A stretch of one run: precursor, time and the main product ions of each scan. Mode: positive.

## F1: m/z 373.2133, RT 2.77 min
idx,m/z,INTENSITY
1,89.0556,47
2,102.0656,20
3,133.0820,33
4,133.0968,61
5,135.0781,19
6,137.0930,47
7,139.0713,24
8,144.0740,64
9,166.0848,45
10,191.1425,67
11,193.1576,39
12,209.1522,32
13,211.1689,100
14,371.1652,22

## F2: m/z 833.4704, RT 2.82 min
idx,m/z,INTENSITY
1,181.0484,2
2,273.1567,1
3,289.1797,2
4,343.1099,2
5,353.1995,3
6,389.1548,1
7,409.2272,2
8,501.2027,2
9,697.3927,1
10,788.4379,1
11,829.5199,3
12,830.5206,2
13,831.2391,4
14,833.4725,100

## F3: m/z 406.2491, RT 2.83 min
idx,m/z,INTENSITY
1,80.0497,35
2,89.0556,100
3,102.0626,30
4,124.0773,56
5,131.0665,15
6,133.0811,95
7,146.0900,32
8,155.0957,56
9,177.1106,90
10,199.1231,27
11,221.1371,34
12,233.1144,18
13,305.0994,15
14,404.2146,16

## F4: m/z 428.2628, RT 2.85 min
idx,m/z,INTENSITY
1,80.0486,12
2,89.0548,100
3,102.0620,15
4,124.0770,23
5,126.1240,50
6,127.1283,12
7,133.0828,77
8,155.0973,37
9,177.1102,81
10,199.1231,21
11,221.1368,17
12,265.1683,10
13,425.1840,10
14,426.1903,26

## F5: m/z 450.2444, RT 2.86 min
idx,m/z,INTENSITY
1,133.0803,3
2,144.0724,4
3,151.0624,2
4,176.0753,2
5,177.1149,2
6,181.0412,2
7,210.1166,4
8,254.1420,2
9,277.1118,2
10,439.2445,2
11,447.2310,3
12,447.7368,4
13,448.2672,3
14,450.2450,100

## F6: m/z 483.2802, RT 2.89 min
idx,m/z,INTENSITY
1,89.0541,100
2,133.0825,70
3,144.0738,47
4,166.0879,55
5,175.0946,12
6,177.1088,40
7,178.1171,12
8,188.1012,57
9,210.1139,28
10,221.1355,26
11,232.1305,23
12,480.2567,18
13,481.2413,48
14,481.2786,25

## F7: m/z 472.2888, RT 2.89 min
idx,m/z,INTENSITY
1,80.0487,14
2,89.0550,88
3,111.0700,12
4,124.0771,27
5,133.0828,100
6,134.0833,10
7,146.0914,15
8,155.0952,48
9,177.1113,71
10,199.1252,20
11,221.1419,10
12,243.1502,11
13,469.2488,29
14,470.2556,17

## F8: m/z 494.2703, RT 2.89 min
idx,m/z,INTENSITY
1,89.0545,3
2,133.0834,6
3,151.0370,19
4,177.1113,4
5,185.0787,8
6,188.1031,5
7,210.1148,4
8,313.0924,3
9,483.2832,4
10,483.7797,3
11,491.2590,11
12,491.7642,9
13,492.2686,3
14,494.2690,100

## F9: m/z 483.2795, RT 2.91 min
idx,m/z,INTENSITY
1,89.0553,75
2,133.0808,67
3,144.0742,33
4,166.0894,62
5,177.1075,33
6,188.1010,53
7,210.1147,26
8,221.1384,24
9,254.1404,18
10,283.1515,13
11,463.2242,14
12,480.2381,17
13,481.2390,100
14,481.2711,55

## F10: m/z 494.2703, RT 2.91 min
idx,m/z,INTENSITY
1,89.0549,39
2,102.0631,14
3,124.0783,12
4,133.0825,47
5,151.0367,19
6,155.0960,19
7,177.1097,41
8,199.1243,10
9,221.1384,16
10,265.1660,7
11,295.0810,5
12,313.0928,6
13,491.2617,19
14,494.2687,100

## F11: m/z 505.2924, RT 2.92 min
idx,m/z,INTENSITY
1,89.0548,94
2,126.1233,18
3,133.0827,100
4,144.0763,72
5,166.0885,58
6,175.0912,15
7,177.1110,67
8,188.1016,74
9,210.1165,30
10,232.1258,21
11,233.0774,29
12,254.1402,22
13,293.1382,27
14,295.1485,15

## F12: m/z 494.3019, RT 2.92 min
idx,m/z,INTENSITY
1,89.0548,59
2,131.0653,19
3,133.0820,100
4,151.0394,15
5,155.0973,35
6,177.1105,81
7,199.1237,32
8,233.0767,28
9,265.1661,18
10,281.1377,14
11,283.1489,22
12,283.1692,21
13,303.0297,15
14,491.2588,23

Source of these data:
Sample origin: Homo sapiens
Instrument: maXis
This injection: material: skin; clinical group: healthy
Study: DrugMetabolism
